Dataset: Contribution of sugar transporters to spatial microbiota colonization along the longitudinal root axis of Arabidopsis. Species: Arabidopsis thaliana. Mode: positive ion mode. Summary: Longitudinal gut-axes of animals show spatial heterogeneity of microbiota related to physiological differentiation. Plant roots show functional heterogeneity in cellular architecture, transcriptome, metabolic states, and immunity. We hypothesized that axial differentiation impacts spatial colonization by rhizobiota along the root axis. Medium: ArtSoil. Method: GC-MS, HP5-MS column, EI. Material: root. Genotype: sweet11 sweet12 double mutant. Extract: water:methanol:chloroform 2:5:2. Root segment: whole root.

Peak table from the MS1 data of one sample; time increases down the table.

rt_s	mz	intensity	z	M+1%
669	369.2	2.4e3	-	-
669	349.1	2.3e3	1	28
670	217.0	2.6e3	-	-
671	221.1	5.2e3	1	25
671	341.0	2.4e3	1	38
671	355.0	2.2e3	-	-
672	114.1	2.4e3	-	-
674	176.0	9.9e3	1	19
674	348.1	1.5e3	-	-
674	217.1	1.2e4	-	-
674	128.0	4.2e3	-	-
674	208.0	1.7e3	-	-
674	61.0	2.0e3	-	-
674	293.0	1.6e3	-	-
675	205.0	2.3e3	-	-
675	102.0	2.2e3	-	-
675	117.0	1.1e4	1	16
675	306.1	7.1e3	1	30
675	216.1	6.7e3	-	-
675	334.1	5.2e3	1	32
675	101.0	5.1e3	-	-
675	292.1	4.7e3	-	-
675	163.0	3.9e3	-	-
675	70.0	3.5e3	-	-
675	245.0	3.2e3	-	-
675	349.1	3.2e3	1	30
675	172.0	2.9e3	-	-
675	244.0	2.6e3	-	-
675	146.0	2.5e3	-	-
675	160.0	1.8e3	-	-
675	191.0	1.8e3	-	-
675	98.0	1.7e3	-	-
675	142.0	4.0e3	-	-
675	132.0	3.3e3	-	-
675	115.0	3.1e3	-	-
675	221.0	2.4e3	-	-
675	133.0	1.0e4	-	-
675	99.0	1.7e3	-	-
676	112.0	2.8e3	-	-
676	93.5	1.9e3	-	-
676	72.1	6.8e3	-	-
676	140.0	6.4e3	-	-
676	154.0	4.0e3	-	-
676	86.0	2.8e3	-	-
676	113.0	1.7e3	-	-
676	121.6	7.1e3	-	-
676	214.1	3.8e3	-	-
676	228.1	3.5e3	-	-
676	129.0	2.9e3	-	-
676	85.0	2.6e3	-	-
676	141.0	2.5e3	-	-
676	273.1	2.3e3	-	-
676	67.0	2.3e3	-	-
676	71.0	1.8e3	-	-
677	283.1	1.7e3	-	-
677	237.1	2.5e3	-	-
677	116.0	2.0e3	-	-
677	170.0	1.6e3	-	-
677	186.0	4.7e3	1	20
677	146.0	2.8e3	-	-
677	276.1	4.2e3	1	27
677	248.0	1.5e3	-	-
677	224.0	1.6e3	-	-
677	297.1	2.3e3	1	33
679	217.1	2.8e3	-	-
679	341.0	1.9e3	-	-
679	218.0	1.6e3	-	-
680	143.0	8.1e3	-	-
680	221.1	5.5e3	1	23
680	144.4	2.9e3	-	-
680	114.0	2.1e3	-	-
680	355.1	1.9e3	-	-
680	86.0	1.3e4	-	-
680	216.1	9.0e3	-	-
680	246.1	8.9e3	-	-
680	100.0	7.9e3	-	-
680	172.0	7.0e3	-	-
680	142.0	6.9e3	-	-
680	133.0	6.0e3	-	-
680	146.1	3.9e3	-	-
680	144.1	3.1e3	-	-
680	214.1	2.6e3	-	-
680	247.1	2.6e3	-	-
680	132.0	2.3e3	-	-
680	87.0	2.1e3	-	-
680	68.0	1.9e3	-	-
680	144.9	2.1e3	-	-
682	299.0	2.0e3	-	-
683	144.0	5.4e3	-	-
683	145.0	1.7e3	-	-
683	252.0	1.6e3	-	-
683	111.1	1.2e4	1	16
683	96.1	3.9e3	-	-
683	129.0	3.3e3	-	-
683	116.0	3.3e3	-	-
683	85.0	3.1e3	-	-
683	201.1	3.0e3	-	-
683	121.0	2.0e3	-	-
683	70.0	1.7e3	-	-
683	115.1	1.0e4	-	-
683	143.0	9.9e3	-	-
683	139.1	9.5e3	1	17
683	109.1	7.8e3	-	-
683	132.0	6.7e3	-	-
683	215.1	4.8e3	-	-
683	217.1	4.7e3	1	24
683	95.0	3.8e3	-	-
683	87.0	2.9e3	-	-
683	228.1	2.0e3	-	-
684	216.1	7.3e3	-	-
684	257.1	2.2e3	-	-
684	185.0	2.1e3	-	-
684	171.0	4.8e3	-	-
684	100.0	2.7e3	-	-
684	199.0	1.7e3	-	-
684	329.1	1.6e3	-	-
687	107.0	4.2e3	-	-
688	221.1	5.0e3	-	-
688	222.0	1.5e3	-	-
688	278.2	1.1e4	1	24
688	191.0	1.7e3	-	-
688	243.1	2.7e3	-	-
688	120.0	1.8e3	-	-
689	245.0	1.8e3	-	-
690	327.0	2.3e3	-	-
691	342.1	8.9e3	1	35
692	447.1	4.1e3	1	45
692	220.0	2.4e3	-	-
692	205.0	2.3e3	-	-
692	292.1	3.8e3	-	-
692	217.1	2.6e3	-	-
693	83.1	4.3e3	-	-
693	231.1	3.1e3	-	-
693	317.1	1.9e3	1	24
693	191.0	3.6e3	-	-
696	220.0	1.9e3	-	-
696	243.2	3.3e3	1	27
696	218.1	1.7e3	-	-
697	326.9	1.6e3	1	31
697	341.0	6.8e3	1	37
697	355.1	6.0e3	-	-
697	281.0	4.2e3	-	-
698	207.0	1.2e4	1	25
698	295.1	8.5e3	1	30
698	356.1	2.4e3	-	-
698	324.9	1.9e3	-	-
698	267.0	3.1e3	-	-
698	282.0	1.6e3	-	-
698	219.1	2.3e3	-	-
699	143.0	1.5e3	-	-
699	83.0	3.8e3	-	-
699	215.1	1.9e3	-	-
700	159.1	2.0e3	-	-
701	220.1	3.0e3	-	-
701	115.0	4.1e3	-	-
701	130.0	1.1e4	-	-
701	362.2	4.6e3	1	31
701	232.1	3.2e3	1	27
701	257.0	1.8e3	1	26
702	292.1	5.2e3	1	27
702	205.1	3.1e3	-	-
702	305.1	2.0e3	1	32
702	101.9	1.7e3	-	-
702	204.0	5.3e3	-	-
703	160.0	1.7e3	-	-
703	383.2	3.7e3	1	29
704	169.0	1.7e3	-	-
704	83.0	2.6e3	-	-
704	201.0	2.1e3	-	-
705	447.1	2.8e3	1	42
705	247.0	1.5e3	1	23
705	129.0	3.1e3	-	-
705	198.0	3.4e3	-	-
706	156.0	2.8e3	-	-
706	185.0	1.5e3	-	-
707	110.0	4.9e3	-	-
707	70.1	4.5e3	-	-
707	224.0	3.6e3	1	26
708	315.0	1.7e3	-	-
708	299.1	6.3e3	-	-
708	134.0	9.4e3	-	-
708	100.0	2.4e3	-	-
708	144.0	1.8e3	-	-
708	250.1	8.9e3	1	22
708	91.0	8.4e3	1	14
708	84.0	6.7e3	-	-
708	103.0	6.3e3	-	-
708	146.1	6.0e3	-	-
708	117.0	4.0e3	-	-
708	102.0	3.4e3	-	-
708	115.0	3.2e3	-	-
708	114.0	1.9e3	-	-
708	205.0	1.6e3	-	-
708	132.0	6.6e3	-	-
708	105.0	5.5e3	-	-
708	104.0	3.7e3	-	-
708	116.0	3.0e3	-	-
708	118.0	2.6e3	-	-
708	159.0	2.0e3	-	-
708	71.0	1.7e3	-	-
